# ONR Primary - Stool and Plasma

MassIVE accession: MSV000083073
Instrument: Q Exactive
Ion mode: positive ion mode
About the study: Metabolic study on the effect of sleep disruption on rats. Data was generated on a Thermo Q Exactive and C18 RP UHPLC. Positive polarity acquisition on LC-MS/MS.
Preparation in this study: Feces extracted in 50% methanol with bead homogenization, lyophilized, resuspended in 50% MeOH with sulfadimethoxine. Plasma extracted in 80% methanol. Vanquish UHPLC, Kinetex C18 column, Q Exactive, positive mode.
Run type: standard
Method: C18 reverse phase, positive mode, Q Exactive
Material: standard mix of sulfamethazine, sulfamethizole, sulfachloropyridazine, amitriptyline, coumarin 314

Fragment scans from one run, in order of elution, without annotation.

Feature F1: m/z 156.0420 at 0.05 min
156.042 100.0
113.964 35.4
72.938 28.5
131.974 26.0
74.097 16.4
130.063 13.0
90.948 8.7
115.964 4.9
74.938 3.6
108.958 3.1
114.965 2.8
73.938 2.8

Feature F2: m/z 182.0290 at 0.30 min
159.013 100.0
130.982 22.3
176.981 16.4
156.998 15.3
113.964 15.2
144.998 14.7
116.966 13.7
116.973 7.4
182.029 7.1
141.921 6.7
158.016 5.8
117.123 5.0

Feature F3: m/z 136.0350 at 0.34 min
122.019 100.0
113.019 40.0
136.035 31.7
99.004 11.9
97.008 11.6
56.966 6.4
76.934 4.2
111.023 3.2
126.956 3.0
84.960 2.3
118.968 2.1
94.900 2.1
120.024 1.9
78.997 1.6
94.944 1.5

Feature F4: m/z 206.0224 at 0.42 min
183.006 100.0
184.986 26.9
206.022 17.0
173.022 15.0
201.017 10.7
175.002 5.9
184.007 4.9
129.853 3.1
132.847 2.9
55.018 2.8

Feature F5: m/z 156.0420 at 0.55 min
156.042 100.0
113.964 35.2
72.938 27.5
131.974 26.8
74.097 15.1
130.063 11.4
90.948 10.5
115.965 6.1
133.975 4.7
108.959 4.6
114.966 4.1
132.978 3.6

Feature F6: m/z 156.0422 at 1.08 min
156.042 100.0
113.964 41.7
72.938 30.5
131.974 24.5
74.097 12.4
90.948 11.3
130.063 9.5
115.964 8.2
114.967 3.9
108.958 3.0
133.974 3.0
74.938 2.3
86.919 1.8
120.919 1.7

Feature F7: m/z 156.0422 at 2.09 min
156.042 100.0
113.964 48.8
72.938 37.2
131.974 33.4
74.097 19.5
90.948 13.9
130.063 11.9
115.964 8.3
108.959 4.8
132.976 4.5
133.975 3.3
114.966 2.7
74.938 2.6
149.960 2.1
123.959 2.0
107.111 2.0
107.928 1.7

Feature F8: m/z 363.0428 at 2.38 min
353.060 100.0
363.041 34.3
335.048 26.3
208.039 22.4
226.050 16.6
84.961 10.1
151.195 7.6
132.876 7.1
206.775 6.8
146.969 6.1
55.939 5.3

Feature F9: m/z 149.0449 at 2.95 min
149.045 100.0
91.058 42.3
125.961 39.4
122.019 38.5
130.967 31.4
130.029 23.0
107.951 20.4
93.037 18.2
121.029 17.8
99.004 16.9
89.941 16.5
73.047 14.0
90.904 11.6
126.972 9.4
67.936 8.4
75.027 8.4
122.012 8.2
105.963 8.0
71.930 7.6

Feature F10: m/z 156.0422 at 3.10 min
156.042 100.0
113.964 69.9
131.974 48.4
72.938 45.4
90.948 18.9
74.097 18.6
115.965 10.7
130.063 9.1
108.959 6.5
133.974 5.9
114.966 4.3
73.938 4.2
132.976 3.8
74.938 3.7
56.966 2.6
92.050 2.3

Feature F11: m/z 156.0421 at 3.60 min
156.042 100.0
113.964 68.2
72.938 56.1
131.974 43.7
90.948 20.3
74.097 15.7
130.063 10.7
115.964 10.2
133.975 5.6
108.959 5.1
114.966 4.0
132.976 3.0
56.966 2.9
112.053 1.8
81.916 1.6

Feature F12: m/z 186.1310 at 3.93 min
163.114 100.0
93.037 62.7
79.022 52.4
95.016 44.4
84.960 43.3
61.011 20.6
75.027 19.6
163.003 12.3
113.866 12.1
176.939 11.7
164.118 10.8
67.958 10.3
57.962 9.7

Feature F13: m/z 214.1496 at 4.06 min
214.149 100.0
84.960 35.0
176.938 29.7
204.933 12.3
158.927 12.1
194.948 11.6
149.940 7.5
88.076 5.8
123.916 5.5
65.044 4.9
59.045 4.1

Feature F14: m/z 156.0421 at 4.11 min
156.042 100.0
113.964 81.2
72.938 62.5
131.974 57.5
90.948 23.6
74.097 14.0
130.063 13.9
115.964 13.2
133.975 7.3
74.938 6.4
132.976 6.3
108.959 4.5
73.938 4.1
114.965 3.6
56.966 3.4
134.012 2.7
132.960 2.0
74.932 2.0
108.141 1.9
75.102 1.6

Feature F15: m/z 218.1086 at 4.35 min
218.109 100.0
203.086 27.9
202.077 2.9

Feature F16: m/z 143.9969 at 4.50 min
122.019 100.0
84.960 62.1
88.024 19.7
79.018 18.8
102.971 16.1
97.008 9.6
120.981 9.1
120.024 8.6
121.966 5.6
56.966 4.5
134.012 3.5
60.958 1.8
140.030 1.6
116.002 1.5
104.009 1.5
100.112 1.5
138.992 1.3
62.930 1.3
97.029 1.2
70.013 1.2
120.965 1.2

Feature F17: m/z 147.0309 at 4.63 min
124.015 100.0
142.026 18.5
123.965 11.1
122.020 9.9
147.031 6.5
130.029 6.4
97.008 6.3
123.023 3.6
102.990 2.7
106.974 2.2
64.928 2.1
84.029 2.0
68.942 2.0
64.955 1.9
100.939 1.9

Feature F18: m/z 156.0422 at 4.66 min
156.042 100.0
113.964 90.3
72.938 66.1
131.974 55.8
90.948 28.4
74.097 25.0
115.964 14.5
130.063 13.3
133.975 8.0
74.938 5.5
108.959 4.4
114.965 4.4
132.976 3.9
74.931 3.5
73.938 3.1
56.966 2.7
149.984 2.3
69.103 1.8

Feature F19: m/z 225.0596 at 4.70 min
106.017 100.0
59.907 93.2
169.795 92.7
52.005 72.9

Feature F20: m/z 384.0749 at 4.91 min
384.075 100.0
316.085 27.5
328.086 21.6
346.097 20.8
334.097 13.2
292.086 7.9
310.071 4.7
180.115 3.9
226.212 3.9

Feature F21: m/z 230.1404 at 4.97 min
230.140 100.0
56.966 45.8
208.062 40.4
199.057 29.7
70.981 23.0
224.941 16.9
178.934 16.3
206.927 12.9
84.960 10.2

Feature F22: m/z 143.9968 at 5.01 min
122.019 100.0
84.960 65.2
102.971 18.6
79.018 18.1
88.024 15.3
120.981 10.3
121.966 9.7
97.008 7.3
120.024 7.0
56.966 5.1
134.012 4.3
60.958 3.0
116.002 2.5
104.009 2.5
70.013 2.2
143.997 1.9
135.007 1.9
62.930 1.8
97.029 1.5
140.030 1.3
138.991 1.3
81.015 1.3
78.997 1.3
97.992 1.1
103.036 1.1

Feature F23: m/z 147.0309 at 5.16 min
124.015 100.0
123.965 18.1
142.026 15.5
122.020 9.1
147.031 8.6
130.029 5.7
97.008 5.2
111.995 4.0
88.953 3.8
123.023 2.4
64.928 2.3
78.998 2.0
76.009 1.9

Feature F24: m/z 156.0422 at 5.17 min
156.042 100.0
113.964 79.2
72.938 62.7
131.974 47.8
90.948 23.7
115.964 18.1
74.097 17.5
130.063 10.7
108.959 8.0
133.975 7.1
74.938 5.7
73.938 4.9
114.965 4.5
132.977 3.7
74.932 2.4
92.949 2.2
96.969 2.1

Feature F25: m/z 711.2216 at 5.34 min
398.091 100.0
416.101 38.8
316.085 18.2
399.094 8.9
334.095 8.3
370.059 6.0
346.096 3.5
417.104 3.3
388.071 3.0
439.119 2.9
328.084 2.5
360.075 1.9
298.075 1.9
317.088 1.3

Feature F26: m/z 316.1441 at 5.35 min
269.100 100.0
287.110 65.4
270.102 31.7
288.113 21.7
268.097 15.6
286.107 10.0
213.110 2.7
316.144 1.5
271.105 1.5
185.115 1.1
289.115 1.1

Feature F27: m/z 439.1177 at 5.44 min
398.091 100.0
416.102 36.7
316.086 27.6
334.096 17.8
399.095 7.3
370.060 6.3
253.062 5.0
426.846 4.5
155.836 4.2

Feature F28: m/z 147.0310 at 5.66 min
124.015 100.0
123.965 25.5
142.026 15.6
122.020 9.0
130.029 6.9
147.031 5.5
97.008 3.9
64.928 3.8
123.023 3.7
56.966 2.7
61.076 2.6
136.860 2.5

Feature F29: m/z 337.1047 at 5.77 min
337.104 100.0
276.333 0.8
72.942 0.5
74.981 0.5

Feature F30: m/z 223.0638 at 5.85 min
176.981 100.0
199.996 95.5
223.062 58.9
155.975 53.3
139.845 38.4
66.078 36.2
207.046 35.7

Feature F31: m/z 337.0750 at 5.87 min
337.074 100.0
77.105 4.8

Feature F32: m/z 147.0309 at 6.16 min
124.015 100.0
123.965 49.6
142.026 18.7
64.928 9.7
130.029 8.9
147.031 8.8
97.008 7.6
56.966 5.9
122.019 5.8
99.048 4.6
119.898 4.4
119.086 4.1
92.873 3.5
60.070 3.1

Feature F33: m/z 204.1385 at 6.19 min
204.138 100.0
113.964 58.9
131.975 35.4
154.990 8.4
72.938 7.3
84.960 7.1
98.965 6.0
78.929 5.2
98.946 4.5

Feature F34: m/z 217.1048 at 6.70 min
217.105 100.0
80.948 28.2
157.025 16.3
90.977 9.3
85.969 7.0
138.874 6.6

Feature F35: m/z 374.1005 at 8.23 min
91.058 100.0
287.006 37.4
93.055 27.8
357.068 18.3
73.047 17.1
92.057 10.9
288.006 10.9
358.071 10.4
286.010 8.7
305.019 7.5
285.834 6.8
291.866 6.5
82.070 6.5
115.075 5.2
53.920 5.1

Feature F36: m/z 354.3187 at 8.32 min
95.016 100.0
93.037 65.9
79.022 59.1
117.073 52.6
131.089 51.5
331.302 43.4
313.292 25.9
77.006 25.5
71.086 19.9
75.027 19.2
61.011 19.1
118.032 12.4
332.308 10.1
69.071 8.3
149.100 8.2
336.237 7.9
57.071 7.9
354.319 7.8
107.053 7.8
83.086 7.7
163.115 7.7
135.082 7.6
81.001 7.4
132.093 7.3
255.225 7.3
88.093 6.7

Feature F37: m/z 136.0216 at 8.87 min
136.022 100.0
109.076 13.1
95.061 6.7
94.900 5.0
107.086 4.4
91.096 4.2
100.095 3.6
102.089 3.4

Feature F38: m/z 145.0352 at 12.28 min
122.019 100.0
121.966 11.1
84.960 11.0
97.008 7.4
145.035 5.0
102.971 3.2
62.930 2.0
104.009 1.9
120.981 1.6
78.997 1.2
103.956 1.1
120.024 1.1
123.023 1.0

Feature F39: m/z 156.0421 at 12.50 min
113.964 100.0
72.938 79.8
156.042 70.3
131.974 65.5
90.948 27.2
74.097 12.3
130.063 10.2
115.964 9.1
114.965 8.5
108.959 7.6
132.978 5.7
73.938 4.7
133.974 3.5
74.938 2.9
91.948 1.8
132.958 1.8
149.985 1.6
146.961 1.6
55.935 1.3
126.114 1.0
